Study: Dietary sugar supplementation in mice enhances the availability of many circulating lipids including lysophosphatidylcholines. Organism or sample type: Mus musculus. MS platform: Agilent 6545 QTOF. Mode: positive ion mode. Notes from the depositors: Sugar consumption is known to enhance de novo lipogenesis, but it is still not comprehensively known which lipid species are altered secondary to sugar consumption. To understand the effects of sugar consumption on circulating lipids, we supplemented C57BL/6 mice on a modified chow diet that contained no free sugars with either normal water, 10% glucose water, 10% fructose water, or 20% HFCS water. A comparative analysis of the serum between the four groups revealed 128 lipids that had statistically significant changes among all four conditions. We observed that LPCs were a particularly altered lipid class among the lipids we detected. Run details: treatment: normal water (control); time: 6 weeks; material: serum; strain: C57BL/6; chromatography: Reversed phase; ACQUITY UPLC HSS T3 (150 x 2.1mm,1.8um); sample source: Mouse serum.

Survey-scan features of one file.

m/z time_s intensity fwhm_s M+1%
440.4 876 2.9e2 5 -
660.8 876 4.8e2 58 -
855.6 876 3.9e2 6 -
224.9 877 3.9e2 9 -
854.6 878 7.5e2 9 -
848.5 878 3.6e2 15 -
776.2 879 1.1e3 5 72
804.2 879 6.7e2 4 72
892.5 879 3.6e2 7 -
781.2 879 3.6e2 4 -
797.2 879 4.9e2 5 -
528.4 879 4.1e2 44 -
803.2 880 6.4e2 6 -
284.3 881 4.2e2 5 -
554.4 882 6.0e2 6 -
484.4 882 3.0e2 9 -
606.5 882 1.3e3 7 46
541.4 882 1.1e3 6 -
501.4 882 4.5e2 8 -
519.4 883 1.1e3 6 35
620.5 883 6.8e2 6 -
904.5 885 4.4e2 4 -
542.4 885 4.2e2 6 -
621.5 885 3.2e2 4 -
859.5 886 1.1e3 5 56
903.5 886 7.0e2 6 -
1079.5 887 4.0e2 5 -
551.3 887 3.9e2 6 -
362.3 887 1.2e3 7 -
1101.4 887 3.9e2 4 -
594.8 887 3.5e2 10 -
621.6 888 8.8e2 8 -
652.4 888 1.0e3 6 48
701.7 888 7.7e2 7 60
748.5 888 2.7e2 5 -
638.4 889 1.5e3 6 49
363.3 889 3.0e2 3 -
622.6 889 3.4e2 4 -
638.8 890 3.1e2 10 -
388.4 891 1.2e3 6 -
224.9 893 3.7e2 5 -
660.8 893 2.9e2 4 -
616.8 893 3.0e2 4 -
857.5 895 7.9e2 6 62
835.5 895 5.4e2 6 -
575.5 895 1.0e3 7 38
852.6 895 7.9e2 7 44
892.5 896 4.3e2 16 -
902.6 896 5.8e2 6 -
660.5 896 3.5e2 15 -
730.5 897 4.6e2 6 -
536.5 897 1.7e3 5 30
469.4 897 1.4e3 6 32
907.5 897 5.6e2 5 80
444.4 897 3.4e2 7 -
697.5 898 9.4e2 6 50
754.6 898 6.8e2 6 59
625.5 898 4.8e2 5 -
780.6 898 4.6e2 10 -
689.6 898 3.7e2 3 -
903.6 898 3.1e2 3 -
711.5 898 7.2e2 5 -
804.6 898 5.1e2 8 -
675.4 899 6.0e2 6 -
691.4 899 5.5e2 5 -
653.4 899 4.9e2 7 -
671.5 900 1.2e3 5 -
712.5 900 3.6e2 5 -
781.6 900 4.6e2 12 -
484.4 900 3.1e2 5 -
224.9 901 3.5e2 8 -
304.3 902 1.4e3 6 -
660.8 904 2.7e2 6 -
792.6 905 4.9e2 10 -
449.4 906 4.5e2 11 -
892.5 906 3.7e2 7 -
440.4 907 3.6e2 5 -
704.5 908 3.2e2 19 -
1401.8 909 4.0e2 4 -
716.4 909 3.8e2 31 -
733.9 910 4.2e2 4 -
286.9 910 3.7e2 31 -
1422.8 910 5.9e2 5 63
1400.8 911 5.6e2 5 -
736.6 911 3.6e2 16 -
388.4 911 2.7e2 2 -
447.3 915 4.4e2 23 -
484.4 915 3.1e2 10 -
902.6 916 4.6e2 6 -
528.4 916 3.8e2 10 -
802.5 916 1.5e3 6 47
828.6 916 6.3e2 8 51
778.5 916 5.0e2 13 -
907.5 916 4.7e2 4 79
531.4 917 1.6e3 5 35
978.5 917 2.8e2 4 -
632.5 917 1.0e3 5 42
758.6 917 4.6e2 16 -
625.5 918 4.6e2 5 -
284.3 918 3.6e2 4 -
